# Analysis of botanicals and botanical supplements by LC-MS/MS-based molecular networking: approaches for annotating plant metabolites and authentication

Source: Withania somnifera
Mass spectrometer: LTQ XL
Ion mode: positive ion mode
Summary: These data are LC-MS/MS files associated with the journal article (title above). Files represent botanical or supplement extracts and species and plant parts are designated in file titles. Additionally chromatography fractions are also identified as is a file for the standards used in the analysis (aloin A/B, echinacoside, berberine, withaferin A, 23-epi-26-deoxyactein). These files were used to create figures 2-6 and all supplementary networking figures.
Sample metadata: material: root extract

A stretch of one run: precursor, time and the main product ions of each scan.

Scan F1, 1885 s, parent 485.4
148.9 100
150.9 71
165.0 17
166.9 19
186.9 23
201.1 21
215.0 84
233.1 24
355.2 17
383.3 65

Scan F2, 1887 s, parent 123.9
80.9 8
81.9 13
82.9 100
95.0 4
96.0 2
97.0 3
123.9 100

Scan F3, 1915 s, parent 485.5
148.8 100
150.9 73
190.9 23
201.0 33
205.1 27
214.9 71
221.1 15
233.0 24
341.2 16
383.4 63

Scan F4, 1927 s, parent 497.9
226.9 33
235.0 49
269.2 29
295.2 46
409.2 91
437.4 100
438.4 30
441.3 39
451.2 32
456.4 63

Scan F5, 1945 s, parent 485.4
148.9 100
151.0 49
158.9 24
167.0 22
173.1 15
187.0 20
204.9 21
215.1 65
383.4 84
401.2 19

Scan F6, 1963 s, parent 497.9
211.0 36
225.0 54
313.4 56
317.2 47
321.0 25
409.2 100
416.5 29
437.5 36
439.3 37
455.5 30

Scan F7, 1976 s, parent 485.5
148.9 100
150.9 50
165.1 15
166.9 17
187.1 14
191.0 23
200.9 15
205.1 15
215.0 75
383.3 75

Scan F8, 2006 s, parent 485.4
148.9 100
150.9 52
167.0 15
190.9 13
201.1 27
205.1 17
215.1 83
233.0 14
383.4 69
401.1 17

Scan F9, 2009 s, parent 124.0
81.0 3
82.1 17
82.8 91
96.8 2
105.8 2
106.6 3
109.0 2
124.0 100

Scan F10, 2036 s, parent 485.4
148.9 100
150.9 56
165.0 21
167.0 21
187.0 12
201.0 21
215.1 60
233.0 19
355.2 17
383.2 41

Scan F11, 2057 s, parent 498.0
174.0 25
234.8 33
237.1 23
239.2 23
251.2 97
267.5 100
297.3 23
381.4 30
409.4 21
438.1 23

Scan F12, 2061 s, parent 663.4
495.4 17
551.4 66
607.3 100
647.7 3
648.6 8

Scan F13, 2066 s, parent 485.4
148.9 100
150.9 51
158.9 14
164.9 12
166.8 12
190.9 11
205.0 15
215.1 64
355.1 15
383.2 49

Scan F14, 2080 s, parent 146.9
105.0 13
105.9 100
118.9 13
146.9 3

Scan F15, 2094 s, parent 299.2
109.1 20
182.9 21
227.1 22
238.0 100
243.3 29
253.2 95
255.1 18
263.0 29
281.1 87
283.0 19

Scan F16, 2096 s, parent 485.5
148.9 100
151.0 52
158.8 17
165.0 26
201.1 30
215.1 63
221.1 23
369.2 19
383.3 63
401.3 30

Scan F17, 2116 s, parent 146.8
85.8 3
90.9 2
105.7 100
118.9 10
128.0 4
129.1 2
146.9 11

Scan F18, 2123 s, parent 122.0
67.8 7
80.9 19
95.0 5
103.8 74
106.8 9
122.0 100

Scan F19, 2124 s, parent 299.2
99.9 7
183.0 6
186.1 6
217.0 7
237.9 80
243.5 10
253.2 14
254.2 100
280.6 6
281.3 13

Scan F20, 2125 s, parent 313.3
136.9 9
178.9 10
181.0 26
183.1 26
195.0 15
197.1 20
252.0 100
255.0 26
281.2 12
295.2 13

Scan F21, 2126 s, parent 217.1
135.0 8
160.9 10
172.9 4
173.8 5
175.1 17
175.9 15
189.1 7
198.8 6
199.5 12
217.1 100

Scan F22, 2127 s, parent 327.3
122.9 5
136.9 5
194.9 5
211.1 19
225.2 6
253.1 4
266.1 29
267.2 5
269.3 13
282.2 100

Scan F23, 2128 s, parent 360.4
116.9 4
118.9 55
240.2 100
242.2 25
268.2 75
303.1 2

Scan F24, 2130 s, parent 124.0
82.8 18
105.8 53
124.0 100

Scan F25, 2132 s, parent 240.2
80.9 19
82.9 21
84.9 9
94.8 75
97.0 8
108.9 92
123.0 20
165.1 11
183.0 100
240.2 76

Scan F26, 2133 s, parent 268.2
80.9 33
94.9 74
96.9 22
108.9 51
123.0 35
136.9 22
193.1 21
211.2 53
250.1 100
268.2 75

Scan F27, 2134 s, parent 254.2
94.8 51
111.8 30
142.0 28
151.0 39
161.1 69
179.0 44
196.1 45
197.0 100
236.1 43
254.2 18

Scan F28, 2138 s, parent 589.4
335.5 48
399.2 70
501.3 59
515.2 49
521.1 100
529.4 47
531.3 62
543.3 48
571.4 66
589.6 56

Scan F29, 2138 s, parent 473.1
171.9 100
270.0 69
341.1 76
385.2 67
399.2 38
411.2 37
412.3 51
415.3 40
455.4 51
473.3 35

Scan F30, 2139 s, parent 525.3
353.1 10
367.3 5
423.3 9
437.3 9
457.1 8
464.5 6
465.3 13
467.2 17
507.2 14
525.3 100
